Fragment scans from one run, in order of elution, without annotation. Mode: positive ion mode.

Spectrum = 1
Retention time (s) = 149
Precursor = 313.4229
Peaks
103.115   17
109.133   63
120.147   15
123.054   54
137.147   39
139.151   11
151.115   35
165.115   33
172.086   34
182.178   25
195.022   31
198.997   30
209.241   14
212.085   23
212.928   15
221.241   46
225.989   8
228.057   29
228.218   8
231.021   21
236.043   26
248.943   16
252.007   41
252.897   31
253.123   48
254.032   100
257.210   48
263.270   9
281.990   16
284.053   10
285.265   77
294.148   29
295.137   67
304.991   13
307.709   86
310.871   14

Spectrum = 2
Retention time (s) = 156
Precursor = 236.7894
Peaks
108.053   5
118.042   100
119.053   2
139.021   3
149.116   3
150.020   2
158.991   3
163.209   3
164.115   2
167.147   5
176.890   2
181.991   4
189.072   11
194.986   11
195.143   7
200.084   4
217.089   28
217.237   4
218.243   5
219.051   10
220.091   4
220.245   3

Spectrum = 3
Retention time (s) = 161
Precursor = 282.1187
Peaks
109.108   21
113.139   11
114.109   14
121.110   6
123.152   9
134.961   18
135.147   8
136.021   8
142.991   10
149.033   12
151.147   11
153.086   6
155.178   10
156.135   9
162.999   17
166.990   5
172.053   7
177.167   17
180.804   17
191.126   17
193.126   12
199.183   14
208.147   7
219.040   20
221.021   7
221.897   10
226.115   11
245.096   32
247.243   94
250.866   7
257.959   7
263.185   100
264.054   27
265.234   50
265.928   6
266.319   23

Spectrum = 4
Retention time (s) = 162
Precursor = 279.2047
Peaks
106.021   16
110.113   31
133.138   35
147.084   17
148.913   17
153.022   16
157.170   17
158.079   42
163.115   24
171.960   24
178.115   19
180.089   67
187.178   23
201.163   29
205.116   51
206.992   25
217.052   15
218.138   47
218.962   97
219.936   100
220.772   21
231.110   28
233.094   83
233.962   17
235.111   54
239.866   21
242.099   23
244.054   18
247.115   15
252.084   24
259.168   46
259.834   15
260.114   18
261.135   66
262.159   82
263.175   17

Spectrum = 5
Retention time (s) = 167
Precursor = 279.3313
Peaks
109.147   30
116.147   9
119.021   19
119.990   14
122.146   11
139.115   10
147.116   20
147.897   23
149.079   57
155.053   27
157.991   21
163.022   18
164.209   20
171.053   28
176.178   14
180.064   32
187.147   8
191.178   11
204.929   24
205.253   30
207.022   9
207.991   18
214.976   82
216.116   19
217.022   14
218.897   16
220.128   100
224.200   10
231.116   8
234.834   16
236.072   17
243.147   17
246.115   8
252.928   18
260.206   18
261.091   82

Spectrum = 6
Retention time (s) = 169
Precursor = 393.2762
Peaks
149.865   15
155.052   39
169.022   30
191.146   16
199.026   16
201.116   32
224.959   17
225.803   17
227.116   19
239.022   22
244.147   18
250.147   27
267.244   18
268.153   100
269.173   62
269.959   31
272.085   16
283.022   28
291.241   18
308.147   20
312.023   39
330.869   28
335.366   51
336.244   16
349.995   21
352.182   33
369.982   29
370.866   26
371.685   22
371.858   18
373.722   41
374.136   49
375.231   57
377.396   31
380.834   15
386.697   38

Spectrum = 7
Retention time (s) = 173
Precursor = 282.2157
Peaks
111.115   6
128.173   13
134.116   9
135.146   13
147.141   6
149.194   17
151.178   7
153.005   15
154.991   7
163.127   13
165.178   7
167.197   8
176.119   12
177.202   17
181.207   10
185.022   6
195.182   4
207.178   10
209.866   7
215.053   7
218.905   10
221.178   16
223.147   5
229.022   9
236.178   7
236.972   9
245.203   15
247.173   100
248.242   8
263.163   38
263.930   7
264.225   20
265.179   58
265.305   8
265.866   13
266.235   26

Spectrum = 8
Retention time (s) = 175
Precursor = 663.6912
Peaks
429.928   3
468.180   8
493.803   4
495.190   8
496.238   8
497.210   10
543.306   4
549.227   4
550.709   3
551.280   40
551.830   3
552.257   12
552.574   8
599.071   5
599.587   4
600.797   8
601.798   9
602.553   3
604.865   6
607.270   100
608.256   37
615.880   4
616.564   3
617.054   8
618.024   6
619.001   7
622.572   4
632.210   3
640.148   5
643.748   3
644.796   4
645.750   3
646.145   5
646.647   3
654.053   3
655.585   4

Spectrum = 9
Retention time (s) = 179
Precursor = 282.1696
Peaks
100.093   6
109.148   6
121.098   9
135.004   13
135.175   6
137.116   4
149.066   18
153.115   5
160.928   4
163.195   9
165.147   8
168.053   4
181.897   4
184.116   10
186.959   5
189.240   4
199.209   7
205.146   4
206.991   7
209.069   5
211.116   5
212.155   4
218.981   6
219.218   5
220.147   3
236.991   6
245.036   9
247.225   67
248.212   35
251.271   7
255.178   4
262.303   10
263.123   28
263.865   3
265.118   100
266.146   4

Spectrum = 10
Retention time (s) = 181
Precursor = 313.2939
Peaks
123.045   13
136.991   27
151.084   20
161.959   18
171.178   18
181.973   17
186.988   10
187.184   11
193.053   33
197.013   25
200.114   7
213.020   8
215.022   43
217.022   18
237.053   23
242.835   20
253.110   32
253.991   12
255.989   9
257.202   17
269.181   6
271.054   20
271.990   20
272.803   11
278.178   24
280.066   15
284.991   14
291.772   22
294.901   34
296.001   100
296.367   17
296.928   16
297.928   13
298.770   10
301.304   5
303.210   27

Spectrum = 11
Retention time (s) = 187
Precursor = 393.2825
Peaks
115.147   29
150.052   20
200.209   16
236.053   17
237.272   16
252.865   16
255.960   15
266.710   23
268.110   100
269.126   18
280.305   18
281.321   33
286.178   14
292.025   13
295.147   24
305.366   14
330.253   22
331.928   21
334.085   30
346.431   14
347.834   13
348.897   13
349.957   26
350.679   29
355.992   33
362.022   17
364.053   19
364.928   18
371.147   20
374.271   27
374.899   16
375.153   25
375.933   43
376.793   16
377.352   15
379.428   19

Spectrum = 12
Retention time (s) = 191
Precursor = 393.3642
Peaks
148.985   47
166.146   18
211.115   19
215.245   17
237.084   34
243.116   19
248.928   50
251.025   95
268.139   100
291.115   18
293.273   39
296.022   25
296.772   30
304.178   21
328.117   43
330.099   50
330.742   21
336.272   31
345.989   18
346.937   24
349.082   55
362.115   18
371.124   23
373.987   46
374.247   43
374.897   39
375.108   22
375.693   35
376.061   75
376.423   86
376.733   37
377.048   71
377.333   33
379.305   38
379.899   26
385.960   52

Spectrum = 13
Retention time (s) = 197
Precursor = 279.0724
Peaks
123.084   11
145.105   34
149.086   70
159.030   18
163.163   19
164.209   9
172.116   19
175.109   21
177.022   22
178.062   16
180.041   28
182.022   24
184.022   13
187.102   13
187.991   11
201.118   12
204.866   16
205.073   14
208.204   22
215.897   14
217.126   100
218.147   23
219.084   17
219.949   27
229.182   17
231.122   27
234.083   34
235.158   82
241.121   20
243.170   22
251.897   15
252.900   20
259.175   92
261.049   96
261.223   18
264.241   16

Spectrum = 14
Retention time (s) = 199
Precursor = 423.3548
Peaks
224.991   21
244.147   18
245.991   35
255.902   26
271.897   29
272.743   19
288.022   19
292.959   26
297.951   45
303.116   20
307.116   21
310.130   20
332.959   29
333.869   31
359.044   19
361.084   36
376.773   27
377.838   30
379.116   37
379.907   32
382.897   27
390.741   46
391.249   38
393.772   38
395.060   51
399.243   34
400.491   35
403.057   32
403.948   67
405.127   100
406.006   24
406.493   24
407.109   36
416.088   34
418.753   34
420.432   22

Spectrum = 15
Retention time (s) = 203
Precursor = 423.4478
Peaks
185.980   38
194.053   23
207.022   21
223.149   25
279.147   29
287.951   25
305.993   42
312.116   27
313.278   22
326.899   25
333.940   41
335.116   23
336.148   47
338.222   36
359.194   43
361.026   28
362.100   61
365.115   35
366.024   63
373.900   21
377.972   21
385.762   24
394.024   36
395.265   26
396.765   49
401.178   40
401.781   56
402.025   22
403.795   53
403.993   35
404.824   73
405.803   30
407.081   46
407.492   25
413.909   20
416.789   100

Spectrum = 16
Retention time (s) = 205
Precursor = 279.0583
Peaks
119.110   13
135.065   12
145.022   5
159.857   12
166.173   8
173.087   11
180.034   22
187.054   22
189.116   9
190.990   15
201.022   5
205.075   16
208.116   10
215.247   15
217.077   70
217.256   31
218.223   27
219.063   20
219.976   15
220.215   22
231.070   10
233.151   29
234.021   7
234.217   6
235.022   8
238.990   8
241.076   20
243.269   11
245.242   13
254.928   11
259.155   100
260.086   5
261.060   29
263.213   5
266.867   19
267.897   7

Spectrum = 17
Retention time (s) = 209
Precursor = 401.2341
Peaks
133.119   100
177.066   29
189.240   33
195.060   74
207.026   37
215.069   34
230.741   40
239.116   36
252.962   62
260.950   36
262.053   49
266.116   66
273.035   82
281.053   36
282.176   48
282.929   77
295.185   79
300.132   77
310.178   29
315.085   29
316.963   53
326.879   49
356.028   30
358.147   32
365.007   31
366.991   41
370.022   36
372.116   54
376.428   46
379.710   33
384.272   30
384.983   29
390.397   30
394.793   34
394.987   54
399.241   27

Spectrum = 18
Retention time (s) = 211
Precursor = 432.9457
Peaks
137.147   23
157.002   37
157.166   13
213.147   21
214.891   13
228.959   16
271.272   15
276.991   13
299.074   43
300.022   26
319.053   17
350.087   15
351.023   25
354.857   16
370.148   23
370.406   13
377.897   16
384.147   14
385.234   23
386.340   13
388.107   25
388.741   21
389.777   22
390.898   25
395.272   13
405.079   23
412.166   15
413.274   100
413.883   19
414.165   54
414.695   15
415.246   30
419.178   17
421.848   60
425.428   14
431.209   13

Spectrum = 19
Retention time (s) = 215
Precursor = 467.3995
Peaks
133.053   27
162.990   26
188.022   28
292.178   34
299.022   30
320.242   34
332.118   59
333.084   32
334.045   58
335.074   70
342.963   27
362.213   26
379.179   37
383.178   33
385.774   34
386.088   36
389.111   25
402.979   36
406.928   41
412.209   33
413.026   32
420.807   30
422.865   48
423.210   65
425.013   26
430.152   40
444.210   46
444.928   25
447.670   100
448.089   60
448.404   25
448.879   29
449.263   48
449.821   44
454.428   87
460.147   36

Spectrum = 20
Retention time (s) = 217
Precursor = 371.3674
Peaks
129.060   36
133.082   100
147.102   19
156.053   7
175.115   9
177.098   87
178.059   9
183.084   12
184.897   16
204.960   7
211.241   15
221.137   9
231.020   28
235.866   16
238.896   8
239.088   15
241.100   19
259.008   43
264.990   30
269.085   7
279.803   7
282.917   16
283.193   13
307.080   23
309.152   9
325.150   10
327.144   9
334.930   11
341.991   7
348.731   12
349.409   22
353.270   18
354.435   27
355.000   35
355.144   9
361.334   11

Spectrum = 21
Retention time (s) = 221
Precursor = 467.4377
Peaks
167.106   30
217.178   32
241.116   43
256.055   53
258.053   55
277.991   38
300.023   53
305.067   67
310.053   38
332.053   41
334.079   58
335.119   34
348.334   46
350.114   51
352.178   36
361.116   30
365.897   52
366.925   38
381.118   63
398.429   31
403.990   44
406.123   61
412.209   30
420.866   33
423.178   41
424.115   37
424.866   49
425.772   40
432.121   51
448.145   100
448.674   53
449.114   80
450.150   72
454.354   59
454.711   86
460.245   60

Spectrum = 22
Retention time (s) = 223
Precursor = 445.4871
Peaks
133.105   100
144.988   26
146.158   22
149.048   25
160.024   25
171.041   23
177.093   63
189.106   36
195.040   28
207.106   49
215.042   18
221.105   36
226.045   18
232.985   25
239.236   21
251.177   36
259.028   15
261.188   40
283.183   17
295.113   56
339.265   24
353.991   17
357.197   69
370.974   15
383.096   16
397.870   33
399.986   31
401.198   85
411.147   17
412.776   49
426.047   16
427.229   32
427.947   34
428.222   68
429.069   38
433.959   20

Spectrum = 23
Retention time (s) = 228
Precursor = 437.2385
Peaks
217.207   56
244.159   55
277.178   34
286.116   89
287.210   50
324.053   46
329.991   43
342.147   45
346.209   48
351.681   57
365.303   28
366.821   43
368.959   29
374.279   67
375.138   58
376.053   81
376.741   76
390.845   50
393.030   74
393.258   73
394.120   64
394.751   56
397.039   54
406.111   39
409.336   25
414.084   26
415.992   26
418.060   84
418.251   28
418.929   93
419.335   29
419.937   100
420.709   45
421.093   33
422.709   29
437.239   85

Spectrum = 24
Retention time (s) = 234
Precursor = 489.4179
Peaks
162.805   22
171.018   11
177.102   33
189.063   27
207.088   17
212.084   15
215.062   19
221.074   12
233.099   20
239.178   35
251.052   32
277.090   12
283.086   20
295.209   13
339.170   28
349.274   11
357.215   15
366.153   10
370.713   12
389.366   15
401.006   16
401.255   20
406.116   14
419.678   15
427.189   27
428.136   11
430.075   11
438.803   19
445.193   100
446.190   42
448.903   12
457.459   11
463.116   20
471.181   44
478.428   17
487.025   11

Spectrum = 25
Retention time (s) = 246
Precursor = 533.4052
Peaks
177.131   92
189.047   44
215.124   38
221.140   100
239.057   49
251.190   60
280.870   31
283.147   77
284.174   26
311.334   34
322.099   25
327.188   44
339.128   45
357.193   27
367.026   30
401.202   54
445.205   60
469.013   25
470.092   23
471.202   24
474.118   22
481.709   49
485.899   34
487.942   26
489.079   25
489.368   27
500.119   24
503.807   22
506.367   26
507.178   46
510.903   21
512.714   41
513.872   30
514.191   26
514.992   64
524.897   27

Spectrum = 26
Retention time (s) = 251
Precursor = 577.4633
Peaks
177.119   26
183.096   20
188.990   27
211.040   26
215.059   52
221.102   35
224.151   16
235.147   19
239.080   28
240.123   13
251.185   56
265.104   18
283.137   33
309.062   32
326.092   55
327.180   45
339.195   30
382.935   33
383.242   29
392.103   15
401.302   15
439.327   20
445.200   14
461.254   93
462.295   20
463.241   12
489.236   36
489.367   14
490.226   20
532.881   16
533.255   100
555.240   12
559.290   15
560.836   17
561.186   20
562.255   32

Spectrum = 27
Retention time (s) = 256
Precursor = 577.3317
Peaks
177.068   2
178.104   5
183.170   14
211.099   38
212.122   4
221.097   2
223.158   8
251.117   59
252.096   5
325.817   5
326.190   91
327.167   16
328.235   3
392.095   2
433.322   3
439.269   12
440.314   3
461.217   100
462.214   24
463.192   3
513.113   2
515.855   2
532.771   2
533.292   4
557.011   2
558.240   6
558.926   2
559.237   3

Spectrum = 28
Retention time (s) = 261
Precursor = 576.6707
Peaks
183.138   18
211.118   46
212.122   4
223.088   14
251.119   69
252.118   6
326.133   91
327.196   22
330.173   4
332.075   9
349.085   5
411.179   4
433.265   6
439.247   16
440.110   5
461.266   100
462.230   28
463.262   4
465.134   4
479.324   3
489.227   8
499.084   4
511.946   6
512.962   4
514.025   11
515.012   5
516.125   5
518.976   6
529.984   5
533.233   5
545.085   6
556.715   4
557.077   6
557.998   21
558.193   9
561.094   11

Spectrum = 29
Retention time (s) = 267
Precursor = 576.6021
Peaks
177.094   8
183.150   26
195.178   7
211.103   35
251.103   57
252.126   13
280.928   7
326.169   82
327.196   17
369.085   8
409.147   6
433.148   9
434.863   10
439.153   10
441.178   13
443.937   5
447.991   7
458.803   6
461.265   100
462.245   34
466.241   6
476.866   6
512.956   8
528.937   5
531.847   7
533.238   7
535.432   5
540.197   9
556.894   9
557.206   10
558.009   12
558.199   5
559.172   12
561.137   6
566.209   5
566.399   13

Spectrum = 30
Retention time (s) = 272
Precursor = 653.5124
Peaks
547.258   3
591.273   4
635.264   100
636.238   30
637.215   6

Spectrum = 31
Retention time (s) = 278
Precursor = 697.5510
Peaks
309.160   3
591.231   5
679.327   100
680.269   35
681.341   8

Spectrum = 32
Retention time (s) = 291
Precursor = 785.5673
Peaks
501.135   3
502.005   100
502.981   27
504.065   5
512.105   4
513.045   2
560.045   5
561.898   3
724.868   3
766.890   3
767.345   41
768.330   11
769.243   3

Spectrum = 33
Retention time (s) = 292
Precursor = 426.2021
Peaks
263.140   3
330.163   2
344.060   3
354.106   2
364.225   3
372.099   16
373.131   4
382.186   3
383.007   2
390.139   32
391.114   11
407.001   2
408.097   100
409.108   24
410.170   4

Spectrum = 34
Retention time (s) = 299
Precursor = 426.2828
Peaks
175.035   5
177.138   3
216.929   3
217.990   3
222.116   3
233.002   6
241.084   3
243.053   3
285.104   3
321.960   5
339.127   3
341.901   4
343.998   3
345.120   6
366.048   4
372.102   9
373.073   5
379.995   3
381.054   100
382.080   21
383.060   10
383.791   2
384.841   3
388.047   6
390.146   23
390.651   3
397.133   4
400.867   3
404.666   3
407.132   13
408.126   60
409.143   19
410.140   4
417.154   12
417.710   4
418.772   4

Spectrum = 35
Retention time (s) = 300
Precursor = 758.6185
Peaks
227.064   3
344.164   30
345.109   5
558.053   6
559.047   4
571.999   3
588.203   100
589.192   36
641.263   4
740.347   2

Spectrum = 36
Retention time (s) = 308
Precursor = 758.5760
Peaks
227.055   6
344.158   35
345.130   3
451.992   4
524.678   4
566.022   4
570.214   4
571.964   8
576.522   5
588.241   100
589.130   28
624.338   3
638.902   3
643.116   6
660.973   7
664.348   5
676.929   4
694.064   7
711.783   5
713.306   5
715.803   3
716.962   4
721.088   3
721.557   3
726.678   5
731.315   5
732.335   4
738.729   6
739.713   19
740.303   10
740.780   6
740.983   10
741.346   11
742.128   4
745.241   8
747.741   10

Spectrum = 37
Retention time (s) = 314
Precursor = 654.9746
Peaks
195.051   9
221.051   14
239.110   11
241.154   10
265.143   9
283.129   17
285.138   9
288.085   9
316.124   15
327.170   11
338.076   12
371.209   15
415.265   10
419.170   15
455.312   17
504.254   14
514.218   10
547.175   9
549.212   9
554.256   23
555.339   17
591.189   9
605.548   9
610.772   10
611.203   49
625.269   18
633.232   15
633.737   15
634.167   11
635.239   14
636.084   19
636.298   23
644.254   100
644.717   73
645.241   16
646.226   13

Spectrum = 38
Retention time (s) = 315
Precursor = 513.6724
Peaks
171.135   3
199.089   7
227.062   2
245.079   100
246.130   8
247.028   3
327.140   2
355.170   8
356.158   7
373.152   46
374.182   8
405.661   4
414.145   46
414.656   15
439.116   2
469.209   4
477.961   2
486.139   7
488.188   2
493.997   4
496.238   3
505.207   6

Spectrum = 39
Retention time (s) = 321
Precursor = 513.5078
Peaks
245.071   100
246.075   15
296.092   8
316.929   11
344.068   11
373.164   35
374.076   17
383.209   9
404.992   7
414.165   41
414.663   14
414.873   9
415.280   8
429.147   10
429.712   10
450.495   8
453.010   14
465.210   9
467.174   11
468.312   10
469.064   14
470.992   8
471.215   9
480.397   8
491.778   15
493.872   16
494.176   18
494.665   10
494.986   20
495.347   7
496.347   11
497.152   29
499.116   8
500.834   9
504.061   8
505.670   7

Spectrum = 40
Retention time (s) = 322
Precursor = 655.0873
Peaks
365.241   34
378.396   31
441.215   38
472.231   42
485.050   47
487.936   63
503.418   42
508.170   43
524.101   31
558.134   51
563.857   37
581.184   39
592.479   76
594.048   40
594.686   33
598.585   46
603.241   43
607.746   100
608.631   36
609.097   75
610.024   31
613.364   35
618.044   33
619.022   53
619.993   43
625.258   42
627.397   36
628.461   48
630.869   41
633.244   48
634.711   33
636.162   97
636.672   38
637.660   85
638.145   75
638.720   53

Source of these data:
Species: Fungi
MS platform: amaZon X
Preparation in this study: Crude extracts of fungal strains in pure culture analysed by UPLC-ESI-MS/MS on an amaZon X ion trap.
Material: crude extract of pure fungal culture
Setting: root endosphere isolate
Method: UPLC-ESI-MS/MS, amaZon X
Data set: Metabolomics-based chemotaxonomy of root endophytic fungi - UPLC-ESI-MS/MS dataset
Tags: Endophytes, Fungi
